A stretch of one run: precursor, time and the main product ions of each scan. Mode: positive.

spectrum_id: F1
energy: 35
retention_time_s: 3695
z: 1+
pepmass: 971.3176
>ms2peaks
953.463,1000;550.258,517;824.420,456;842.376,339;679.391,288;
481.160,102;532.310,98;661.229,98;909.526,83;616.327,73;
404.394,72;584.204,65;737.543,48;806.492,46

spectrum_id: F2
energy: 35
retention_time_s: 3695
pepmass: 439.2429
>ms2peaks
421.261,1000

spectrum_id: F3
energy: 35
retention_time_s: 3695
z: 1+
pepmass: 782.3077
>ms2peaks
377.211,1000;506.306,833;488.233,772;653.472,660;764.402,389;
274.212,236;359.171,205;277.287,198;524.146,103;763.512,93;
360.161,68;652.727,67;635.457,53;443.266,50

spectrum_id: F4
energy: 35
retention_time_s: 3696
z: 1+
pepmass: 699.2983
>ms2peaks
513.352,1000;681.452,675;569.309,443;570.491,438;667.320,430;
551.185,402;680.702,380;639.603,259;552.485,217;565.260,206;
543.240,194;637.261,153;555.578,141;689.979,119

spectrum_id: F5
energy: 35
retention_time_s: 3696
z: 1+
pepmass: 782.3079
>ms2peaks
377.180,1000;506.190,877;488.252,726;653.402,711;764.468,360;
274.108,191;359.127,162;277.192,157;763.728,101;635.383,88;
524.135,63;360.170,60;738.565,48;578.300,38

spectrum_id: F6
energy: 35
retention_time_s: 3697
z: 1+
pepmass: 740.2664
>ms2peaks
611.308,1000;665.301,499;593.287,390;610.409,340;570.354,286;
433.267,248;722.403,247;647.258,163;695.431,135;592.315,92;
696.515,90;508.308,84;459.126,68;686.411,54

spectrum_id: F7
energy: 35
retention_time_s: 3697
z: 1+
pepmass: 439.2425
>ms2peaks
421.247,1000

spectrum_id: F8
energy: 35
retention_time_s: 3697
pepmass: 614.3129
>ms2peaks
596.288,1000;467.249,356;564.167,333;485.177,311;595.357,235;
582.325,221;539.382,126;581.436,120;435.368,119;578.502,97;
453.887,93;257.190,88;452.896,83;604.761,65

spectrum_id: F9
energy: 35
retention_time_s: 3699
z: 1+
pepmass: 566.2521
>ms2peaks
419.297,1000;548.248,1000;437.243,244;401.258,193;491.169,154;
316.183,121;404.368,118;473.377,102;275.258,59;179.072,57;
274.247,56;273.192,55;436.295,45;271.130,43

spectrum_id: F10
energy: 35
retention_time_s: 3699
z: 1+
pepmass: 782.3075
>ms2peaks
377.182,1000;506.196,858;488.199,653;653.330,507;764.405,304;
274.113,216;507.225,215;654.502,186;378.282,178;489.261,160;
277.215,148;765.359,137;359.215,135;360.192,67

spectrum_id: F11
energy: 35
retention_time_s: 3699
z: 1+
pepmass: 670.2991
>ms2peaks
652.377,1000;234.038,458;419.292,434;401.256,421;378.164,290;
216.104,285;273.161,229;275.249,199;316.258,91;332.294,71;
634.453,65;241.195,62;298.281,58;595.578,54

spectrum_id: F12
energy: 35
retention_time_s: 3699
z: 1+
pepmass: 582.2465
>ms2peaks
564.316,1000;563.387,811;435.274,502;507.399,242;324.117,222;
453.224,215;546.312,203;306.006,188;417.355,103;274.256,74;
257.062,69;177.062,54;454.312,53;288.123,49

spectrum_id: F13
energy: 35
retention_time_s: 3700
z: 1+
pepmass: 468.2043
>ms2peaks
261.186,1000;450.292,115;424.170,64;233.190,38;449.454,33

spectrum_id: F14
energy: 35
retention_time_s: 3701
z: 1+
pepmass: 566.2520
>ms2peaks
419.249,1000;548.318,612;437.277,145;491.232,134;401.281,112;
404.206,69;473.439,60;316.324,53;547.251,52;275.175,44;
274.121,42;179.085,38;308.181,38;273.175,35

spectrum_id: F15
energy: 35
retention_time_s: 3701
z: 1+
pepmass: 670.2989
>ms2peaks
652.446,1000;419.233,546;234.167,451;401.278,419;216.073,358;
273.129,281;378.280,260;275.143,207;316.291,115;332.243,90;
215.039,74;634.329,72;373.248,71;577.424,63

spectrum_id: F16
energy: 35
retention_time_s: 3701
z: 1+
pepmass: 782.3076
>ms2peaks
377.167,1000;506.232,860;488.285,626;653.352,426;764.459,306;
274.119,198;507.224,155;359.148,145;489.280,143;277.255,138;
765.413,119;654.374,117;378.215,117;360.178,86

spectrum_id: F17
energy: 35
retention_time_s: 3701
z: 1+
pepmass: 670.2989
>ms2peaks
652.338,1000;234.074,500;419.230,496;401.293,454;653.430,434;
216.102,407;378.230,332;273.043,286;275.214,251;420.299,165;
402.253,141;316.274,103;241.240,87;274.170,81

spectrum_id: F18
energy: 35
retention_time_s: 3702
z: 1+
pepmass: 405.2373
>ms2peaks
388.259,1000;387.332,656;369.278,612;370.287,228;309.228,131;
276.296,90;360.308,62;373.379,59;254.211,45;259.212,44;
359.365,37;342.216,37;294.300,33

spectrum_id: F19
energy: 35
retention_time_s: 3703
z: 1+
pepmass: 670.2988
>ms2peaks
652.330,1000;419.274,529;234.140,459;216.047,427;653.492,378;
401.299,338;378.206,289;273.079,277;275.153,240;420.352,146;
402.234,129;298.349,88;316.278,85;241.220,81

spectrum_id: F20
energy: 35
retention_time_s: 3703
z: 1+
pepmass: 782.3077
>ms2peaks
377.195,1000;506.228,713;507.235,666;654.420,473;378.226,432;
488.254,411;489.241,401;765.394,333;766.348,330;655.492,303;
508.275,264;490.260,261;379.181,260;274.149,224

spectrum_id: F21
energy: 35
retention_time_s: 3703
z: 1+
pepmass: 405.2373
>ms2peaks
388.289,1000;387.325,795;369.294,686;370.307,248;309.302,151;
276.280,116;360.326,75;259.319,60;373.348,42;254.229,42;
292.270,40;359.278,35

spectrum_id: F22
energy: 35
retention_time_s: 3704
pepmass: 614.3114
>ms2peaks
596.380,1000;582.308,658;564.487,463;595.739,438;467.271,426;
484.916,163;578.414,147;581.230,137;563.879,132;435.143,120;
257.132,88;539.294,86;485.769,74;605.493,66

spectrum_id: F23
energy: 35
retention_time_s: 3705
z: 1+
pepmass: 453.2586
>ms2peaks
435.338,1000;404.299,178;436.195,58

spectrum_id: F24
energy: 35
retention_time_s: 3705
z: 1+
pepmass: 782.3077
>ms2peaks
377.147,1000;506.229,821;507.209,806;378.218,778;488.231,709;
489.231,664;654.421,608;765.419,566;655.476,541;766.396,421;
508.265,394;490.333,348;274.109,305;379.226,259

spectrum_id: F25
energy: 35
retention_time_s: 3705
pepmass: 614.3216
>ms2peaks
596.304,1000;564.335,548;582.392,546;595.569,320;467.194,208;
435.282,142;581.282,98;485.173,97;578.088,77;489.389,68;
539.303,63;541.115,56;597.201,52;593.389,51

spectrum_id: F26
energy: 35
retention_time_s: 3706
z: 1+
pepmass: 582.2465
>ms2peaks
563.373,1000;564.331,771;435.317,195;306.156,142;507.276,107;
324.096,100;453.339,77;565.271,48;546.295,39;177.024,36

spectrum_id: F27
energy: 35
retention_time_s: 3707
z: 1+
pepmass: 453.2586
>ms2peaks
435.314,1000;404.266,193;436.251,70

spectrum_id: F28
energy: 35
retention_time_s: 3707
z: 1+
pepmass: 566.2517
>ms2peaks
421.313,1000;420.290,757;550.319,379;419.228,220;549.449,191;
439.137,115;438.125,109;493.299,85;403.325,68;492.293,58;
475.372,56;406.370,51;436.996,49;405.278,46

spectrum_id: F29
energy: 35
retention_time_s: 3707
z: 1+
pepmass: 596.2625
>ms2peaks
564.304,1000;578.379,254;449.230,202;467.269,200;417.294,187;
435.339,148;521.363,109;577.335,98;416.454,57;520.274,57;
418.391,54;363.376,50;546.350,46;332.216,37

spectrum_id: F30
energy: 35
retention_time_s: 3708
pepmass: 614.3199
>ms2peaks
596.218,1000;582.139,515;564.404,343;467.357,293;563.733,110;
435.234,73;578.241,67;485.365,60;539.168,59;257.128,49;
436.172,35;366.371,35;570.360,34;339.209,33

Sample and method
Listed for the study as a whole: Petroselinum crispum, blank sample
Instrument: LTQ-FT (Thermo Fisher Scientific)
Run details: treatment: cultivation shelf grown; cultivar: Paramount; tissue: root
Data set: LC-MS analysis of parsley
